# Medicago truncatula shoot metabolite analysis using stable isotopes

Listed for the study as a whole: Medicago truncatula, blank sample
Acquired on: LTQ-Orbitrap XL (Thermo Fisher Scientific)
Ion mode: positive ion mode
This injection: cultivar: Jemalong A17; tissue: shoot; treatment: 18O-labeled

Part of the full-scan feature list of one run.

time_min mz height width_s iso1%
42.22 585.420 2.3e5 13 43
42.22 351.253 1.4e5 11 17
42.22 391.246 1.3e5 9 20
42.46 742.530 1.4e5 242 -
42.67 391.246 1.6e5 13 23
42.67 351.253 1.0e5 13 24
42.70 331.188 9.3e4 11 -
42.89 836.537 1.7e5 526 -
42.89 281.157 1.7e5 11 20
42.89 578.523 1.0e5 376 -
43.01 774.481 2.4e5 26 43
43.01 772.477 2.1e5 26 45
43.04 400.379 1.6e5 11 23
43.14 577.520 2.2e5 407 -
43.32 852.561 1.4e5 522 -
43.39 312.363 1.4e5 13 24
43.42 499.327 1.2e5 11 33
43.48 293.211 2.9e5 21 20
43.58 575.504 2.7e5 438 -
43.58 551.504 1.4e5 422 -
43.61 835.533 3.5e5 530 -
43.93 280.264 1.1e5 19 18
44.03 200.201 1.6e5 14 12
44.03 480.309 1.3e5 15 23
44.12 749.534 1.6e5 384 -
44.15 698.485 1.1e5 331 -
44.18 468.441 6.0e5 11 30
44.21 744.555 1.3e5 449 -
44.42 576.507 1.1e5 423 -
44.53 660.424 5.7e5 34 37
44.62 393.268 1.5e5 11 28
44.86 975.558 1.3e5 12 54
44.89 572.437 1.0e5 12 35
44.89 736.583 9.9e4 62 46
44.92 488.272 3.6e5 55 53
44.92 845.503 2.6e5 18 48
44.95 840.548 1.3e5 18 48
44.98 365.269 1.4e5 12 24
45.01 777.542 1.5e5 55 -
45.01 818.517 1.3e5 270 -
